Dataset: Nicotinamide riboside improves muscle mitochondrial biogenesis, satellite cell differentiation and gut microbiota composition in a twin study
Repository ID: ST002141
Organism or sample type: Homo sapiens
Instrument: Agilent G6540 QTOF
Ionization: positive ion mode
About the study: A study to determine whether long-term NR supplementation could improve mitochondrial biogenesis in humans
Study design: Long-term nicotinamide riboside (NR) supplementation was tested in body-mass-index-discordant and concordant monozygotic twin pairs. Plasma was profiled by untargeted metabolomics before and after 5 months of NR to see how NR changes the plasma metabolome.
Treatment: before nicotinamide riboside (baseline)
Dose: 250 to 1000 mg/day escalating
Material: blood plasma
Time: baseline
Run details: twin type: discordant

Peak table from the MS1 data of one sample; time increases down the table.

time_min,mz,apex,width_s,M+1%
3.68,377.326,1.2e3,34,-
3.68,428.335,6.9e2,11,-
3.68,282.280,6.3e2,30,-
3.68,224.127,5.1e2,18,-
3.68,213.140,4.6e2,9,-
3.68,114.091,4.1e2,14,-
3.69,375.099,8.8e2,7,-
3.69,272.233,6.6e2,13,-
3.69,409.369,5.6e2,7,-
3.69,350.111,5.5e2,7,-
3.69,708.494,5.3e2,15,-
3.69,337.321,4.6e2,4,-
3.69,585.473,4.4e2,7,-
3.69,152.099,4.2e2,6,-
3.70,273.050,2.0e3,8,-
3.70,556.442,1.6e3,69,-
3.70,614.484,1.6e3,65,-
3.70,244.190,8.6e2,7,-
3.70,279.029,5.8e2,12,-
3.70,304.059,5.7e2,4,-
3.70,659.513,5.6e2,20,-
3.70,446.136,5.3e2,6,-
3.70,319.283,4.1e2,4,-
3.71,364.341,1.4e3,48,-
3.72,273.048,1.5e3,6,-
3.72,227.175,9.3e2,10,-
3.72,571.461,8.7e2,43,-
3.72,707.491,8.1e2,17,-
3.72,351.330,6.4e2,23,-
3.72,710.207,5.4e2,7,-
3.72,157.170,4.8e2,10,-
3.72,796.784,3.8e2,11,-
3.73,402.096,5.4e2,12,-
3.73,131.162,5.1e2,13,-
3.74,336.315,9.3e2,6,-
3.74,311.314,8.9e2,15,-
3.74,454.370,4.8e2,24,-
3.74,89.059,4.2e2,12,-
3.75,439.382,1.4e3,35,-
3.75,246.784,8.7e2,15,-
3.75,628.499,5.7e2,24,-
3.75,115.087,5.2e2,6,-
3.75,251.185,4.4e2,4,-
3.76,363.309,6.8e2,27,-
3.76,229.199,4.8e2,11,-
3.76,172.098,4.0e2,7,-
3.77,202.919,8.6e2,5,-
3.77,139.049,4.4e2,12,-
3.77,119.089,3.8e2,9,-
3.78,454.375,5.0e2,6,-
3.78,746.563,4.6e2,13,-
3.78,189.056,4.4e2,3,-
3.78,210.159,4.0e2,4,-
3.79,512.416,2.0e3,32,-
3.79,601.470,5.9e2,21,-
3.80,336.313,7.9e2,6,-
3.80,381.341,5.3e2,13,-
3.80,672.526,5.1e2,32,-
3.81,469.393,7.2e2,18,-
3.81,710.200,5.5e2,6,-
3.81,410.345,5.1e2,4,-
3.81,208.169,4.8e2,10,-
3.81,81.988,4.8e2,29,-
3.81,181.135,4.8e2,6,-
3.81,365.342,4.5e2,12,-
3.81,164.074,4.4e2,7,-
3.81,371.258,4.0e2,5,-
3.82,540.447,1.5e3,51,-
3.82,243.287,9.1e2,8,-
3.82,114.055,7.3e2,4,-
3.82,325.202,4.8e2,13,-
3.83,122.095,9.6e2,20,-
3.83,372.273,4.4e2,14,-
3.84,333.300,6.8e2,33,-
3.84,615.487,6.6e2,39,-
3.84,289.296,4.5e2,6,-
3.85,541.450,6.1e2,43,-
3.85,702.535,5.3e2,33,-
3.85,147.109,5.2e2,2,-
3.85,98.919,4.6e2,23,-
3.86,287.197,1.7e3,5,-
3.87,195.186,5.0e2,12,-
3.87,181.169,4.8e2,12,-
3.87,716.550,3.8e2,9,-
3.88,96.922,9.4e2,13,-
3.88,166.085,9.1e2,6,-
3.88,188.140,8.6e2,8,-
3.88,585.478,4.7e2,6,-
3.88,464.192,4.4e2,7,-
3.88,170.854,4.3e2,7,-
3.88,148.112,4.1e2,7,-
3.89,658.509,1.0e3,53,-
3.90,644.494,6.8e2,14,-
3.90,226.181,6.4e2,7,-
3.90,337.145,4.3e2,4,-
3.91,322.283,8.1e2,9,33
3.91,707.489,6.8e2,12,-
3.91,557.445,5.9e2,41,-
3.91,213.197,5.6e2,25,-
3.91,122.081,5.5e2,9,-
3.91,80.947,5.0e2,6,-
3.91,145.076,4.2e2,16,-
3.92,496.421,2.0e3,57,-
3.92,308.295,1.4e3,20,-
3.92,199.130,7.7e2,11,-
3.92,122.054,7.2e2,21,-
3.92,111.091,7.0e2,7,-
3.92,283.175,5.3e2,8,-
3.92,281.089,4.0e2,12,-
3.93,378.326,8.0e2,12,-
3.93,200.128,6.7e2,8,-
3.93,347.313,4.5e2,2,-
3.93,402.095,3.8e2,4,-
3.94,227.173,1.1e3,8,-
3.94,156.113,5.9e2,7,-
3.94,257.221,5.8e2,12,-
3.94,349.297,4.0e2,13,-
3.95,409.372,7.2e2,26,-
3.95,316.321,7.0e2,13,-
3.95,137.071,4.1e2,6,-
3.96,226.159,9.0e2,4,-
3.96,141.066,8.0e2,6,-
3.96,300.202,6.0e2,21,-
3.97,228.196,2.1e3,32,-
3.97,628.497,8.0e2,2,-
3.97,428.338,7.1e2,12,-
3.97,243.136,5.7e2,10,-
3.97,181.132,5.4e2,4,-
3.97,688.518,4.9e2,15,-
3.97,223.217,4.8e2,6,-
3.97,243.207,4.5e2,11,-
3.97,290.284,4.5e2,10,-
3.98,288.290,2.1e3,45,-
3.98,363.313,6.3e2,5,-
3.98,428.384,6.2e2,20,-
3.98,385.349,4.4e2,19,-
3.98,309.228,4.1e2,11,-
3.99,497.423,9.5e2,13,-
3.99,382.379,8.3e2,6,-
3.99,285.297,5.4e2,10,-
3.99,279.158,5.3e2,6,-
3.99,153.138,5.2e2,13,-
3.99,688.516,4.9e2,17,-
3.99,234.221,4.7e2,9,-
3.99,392.287,4.4e2,12,-
3.99,170.129,4.2e2,7,-
4.00,312.325,1.1e3,4,22
4.00,322.286,8.2e2,7,-
4.00,391.283,7.4e2,6,-
4.00,143.081,6.8e2,2,-
4.00,256.174,4.6e2,17,-
4.01,512.415,1.7e3,44,-
4.01,226.178,6.3e2,8,-
4.01,171.150,6.0e2,7,-
4.01,453.345,5.7e2,15,-
4.02,210.160,7.7e2,12,-
4.02,139.050,5.0e2,6,-
4.02,319.282,4.6e2,11,-
4.02,59.060,4.2e2,9,-
4.02,142.097,3.8e2,20,-
4.03,266.223,9.0e2,11,-
4.03,251.185,7.1e2,10,-
4.03,378.323,7.0e2,21,-
4.03,391.343,6.7e2,9,-
4.03,262.253,4.9e2,12,-
4.03,199.179,4.3e2,6,-
4.04,163.127,1.0e3,5,-
4.05,289.292,5.0e2,7,-
4.06,257.147,1.4e3,3,-
4.07,192.138,1.9e3,68,-
4.07,273.120,1.0e3,3,-
4.07,295.211,6.9e2,7,-
4.07,322.285,6.7e2,37,-
4.07,157.170,5.9e2,9,-
4.08,381.337,5.1e2,5,-
4.08,294.257,3.9e2,5,-
4.09,239.149,9.7e2,46,-
4.09,301.248,7.8e2,2,-
4.09,746.559,4.0e2,22,-
4.10,143.118,1.0e3,37,-
4.10,179.004,4.8e2,6,-
4.11,679.511,1.0e3,17,52
4.11,425.367,7.6e2,39,-
4.11,351.328,5.8e2,11,-
4.11,223.217,4.8e2,16,-
4.11,601.467,3.9e2,15,-
4.12,285.299,5.7e2,21,-
4.12,199.129,5.0e2,15,-
4.13,139.123,1.7e3,31,-
4.13,242.223,7.2e2,25,-
4.13,513.419,6.9e2,46,-
4.14,663.457,1.6e3,5,-
4.14,152.070,6.0e2,4,-
4.14,251.182,5.7e2,5,-
4.14,193.141,4.9e2,5,-
4.14,146.117,4.8e2,10,-
4.15,339.344,1.2e3,6,-
4.15,129.102,1.0e3,36,-
4.15,538.538,4.8e2,50,-
4.15,375.096,4.6e2,6,-
4.16,336.315,9.0e2,12,-
4.16,251.186,6.2e2,5,-
4.16,382.380,5.3e2,10,-
4.16,396.356,4.4e2,8,-
4.17,175.145,1.1e3,4,-
4.17,146.092,1.1e3,4,-
4.17,227.154,7.1e2,7,-
4.17,224.129,6.6e2,23,-
4.17,724.507,6.3e2,4,-
4.17,157.134,6.1e2,34,-
4.17,137.072,5.5e2,9,-
4.17,358.094,5.3e2,5,-
4.17,359.123,3.8e2,6,-
4.18,174.125,9.0e2,5,-
4.18,175.070,7.9e2,4,-
4.18,62.059,7.2e2,4,-
4.18,497.427,5.1e2,10,-
4.18,234.222,4.5e2,10,-
4.18,206.189,3.8e2,7,-
4.19,212.144,9.4e2,21,-
4.19,527.438,8.4e2,4,-
4.19,243.206,6.0e2,7,-
4.19,312.330,6.0e2,4,-
4.19,223.155,5.7e2,12,-
4.19,229.198,5.7e2,11,-
4.19,188.129,5.4e2,6,-
4.19,349.294,4.9e2,10,-
4.19,145.985,4.6e2,15,-
4.19,289.292,3.9e2,4,-
4.19,114.091,3.9e2,6,-
4.20,84.080,2.0e3,4,-
4.20,226.025,6.6e2,4,-
4.21,384.348,1.3e3,10,-
4.21,283.175,4.2e2,12,-
4.21,185.164,4.0e2,20,-
4.23,149.060,2.0e3,4,-
4.23,103.054,1.0e3,4,-
4.23,496.340,8.5e2,7,-
4.23,171.150,5.6e2,6,-
4.23,199.133,5.4e2,7,-
4.23,257.223,5.2e2,29,-
4.23,473.134,3.9e2,4,-
4.24,258.109,1.5e3,5,-
4.24,210.050,1.1e3,3,-
4.24,126.066,6.5e2,5,-
4.24,243.136,4.3e2,9,-
4.24,199.183,4.2e2,7,-
4.25,828.528,9.1e2,4,43
4.25,198.158,7.2e2,4,-
4.25,196.144,5.6e2,12,-
4.25,139.051,4.3e2,8,-
4.25,179.127,4.0e2,5,-
4.26,282.277,4.9e2,11,-
4.26,923.012,4.4e2,15,-
4.26,181.133,4.4e2,18,-
4.26,184.142,3.8e2,4,-
4.26,402.102,3.7e2,7,-
4.27,158.154,6.8e2,9,-
4.27,226.184,6.0e2,5,-
4.27,80.947,5.8e2,6,-
4.27,272.233,5.8e2,2,-
4.27,170.129,5.5e2,18,-
4.27,243.210,5.0e2,5,-
4.28,114.056,1.2e3,28,-
4.28,168.123,9.8e2,29,-
4.28,359.126,7.4e2,6,-
4.28,256.175,6.0e2,5,-
4.28,243.133,4.7e2,7,-
4.28,155.081,4.4e2,13,-
4.28,385.352,4.0e2,5,-
4.29,391.284,1.3e3,33,-
4.29,155.118,6.6e2,10,-
4.29,410.345,4.1e2,5,-
4.29,454.378,3.7e2,9,-
4.30,226.158,1.1e3,6,-
4.30,210.159,7.0e2,8,-
4.30,312.325,7.0e2,13,-
4.30,541.448,6.2e2,10,-
4.30,364.142,5.6e2,9,-
4.30,309.298,4.7e2,13,-
4.30,145.101,4.6e2,2,-
4.30,300.200,4.1e2,4,-
4.30,169.134,3.7e2,5,-
4.31,172.097,1.0e3,3,-
4.31,794.547,1.0e3,5,59
4.31,394.161,7.2e2,5,-
4.31,381.340,5.7e2,7,-
4.31,557.443,5.3e2,8,-
4.31,202.179,4.9e2,20,-
4.31,229.196,4.2e2,4,-
4.32,337.142,1.5e3,10,-
4.32,537.535,1.0e3,16,-
4.32,237.233,6.6e2,20,-
4.32,344.225,6.0e2,8,-
4.32,498.401,5.5e2,11,-
4.32,430.158,4.5e2,10,-
4.32,435.177,4.4e2,14,-
4.33,432.120,6.6e2,4,-
4.33,433.122,5.8e2,3,-
4.33,440.384,4.3e2,22,-
4.33,416.151,3.8e2,3,-
4.34,312.156,8.5e2,11,-
4.34,666.186,8.0e2,2,-
4.34,359.123,7.3e2,7,-
4.34,196.023,6.8e2,7,-
4.34,378.330,6.1e2,5,-
4.34,162.127,4.6e2,7,-
4.34,319.069,4.5e2,3,-
4.35,170.061,1.8e3,3,-
4.35,115.055,1.6e3,4,-
4.35,142.065,1.5e3,4,-
4.35,218.092,9.5e2,4,-
4.35,475.132,9.4e2,3,-
4.35,702.163,8.8e2,2,-
4.35,160.075,7.8e2,4,-
4.35,541.230,7.4e2,4,-
4.35,157.075,7.3e2,4,-
4.35,265.035,7.3e2,4,-
4.35,704.156,6.7e2,2,-
4.35,351.329,5.7e2,9,-
4.35,346.072,4.9e2,9,-
4.35,289.293,4.4e2,5,-
4.36,117.058,2.2e3,4,-
4.36,249.135,1.5e3,4,-
4.36,446.135,8.8e2,5,39
4.36,867.543,6.6e2,4,-
4.36,402.096,5.6e2,12,-
4.36,544.171,5.6e2,4,-
4.36,568.228,5.1e2,5,-
4.36,184.145,3.8e2,7,-
4.37,375.097,1.1e3,6,33
4.37,224.128,8.3e2,7,-
4.37,156.113,6.5e2,5,-
4.37,119.067,6.5e2,2,-
4.37,242.220,5.9e2,22,-
4.37,136.075,5.6e2,4,-
4.37,234.220,4.0e2,4,-
4.37,659.511,3.9e2,6,-
4.38,175.108,2.1e3,29,-
4.38,115.086,1.6e3,5,-
4.38,473.136,5.3e2,4,-
4.38,229.199,4.9e2,3,-
4.38,378.324,4.8e2,6,-
4.38,198.161,4.0e2,5,-
4.39,243.134,6.8e2,6,-
4.39,363.311,5.2e2,4,-
4.39,90.935,4.4e2,17,-
4.39,256.173,3.9e2,8,-
4.39,369.348,3.7e2,6,-
4.40,96.921,4.7e2,12,-
4.40,708.492,4.6e2,7,-
4.41,209.136,5.5e2,12,-
4.42,272.233,5.8e2,18,-
4.42,171.149,4.9e2,12,-
4.43,243.205,6.5e2,4,-
4.43,226.180,4.9e2,7,-
4.43,188.140,4.2e2,4,-
4.44,309.226,7.0e2,5,-
4.44,316.322,5.0e2,16,-
4.45,226.158,7.9e2,3,-
4.45,208.134,7.4e2,6,-
4.45,565.566,6.4e2,30,-
4.45,428.388,5.3e2,5,-
4.45,251.152,4.7e2,7,-
4.45,141.102,4.2e2,21,-
4.46,382.382,7.3e2,5,-
4.46,59.060,6.2e2,12,-
4.46,197.128,6.1e2,14,-
4.46,282.281,4.7e2,8,-
4.46,484.410,3.9e2,9,-
4.47,105.954,9.4e2,18,-
4.47,251.184,7.0e2,18,-
4.47,195.186,4.8e2,14,-
4.47,435.320,4.5e2,7,-
4.48,702.536,4.8e2,19,-
4.48,391.342,4.6e2,29,-
4.48,513.424,4.3e2,5,-
4.49,263.140,1.7e3,3,-
4.49,212.146,9.4e2,6,-
4.49,156.114,6.8e2,19,-
4.49,102.091,6.3e2,3,-
4.49,131.163,5.1e2,6,-
4.49,225.126,5.1e2,10,-
4.50,162.114,1.0e3,2,-
4.50,223.154,6.8e2,17,-
4.51,237.169,8.6e2,10,-
4.51,229.199,4.6e2,6,-
4.51,394.166,4.5e2,13,-
4.51,223.215,4.4e2,9,-
4.52,227.174,1.3e3,10,-
4.52,237.232,5.8e2,7,-
4.52,300.203,4.0e2,13,-
4.53,196.108,1.3e3,4,-
4.53,384.347,1.1e3,14,28
4.53,160.037,9.6e2,4,-
4.53,295.212,6.4e2,21,-
4.53,469.434,4.6e2,3,-
4.53,364.309,3.9e2,6,-
4.54,794.547,7.4e2,5,81
4.54,114.064,6.2e2,9,-
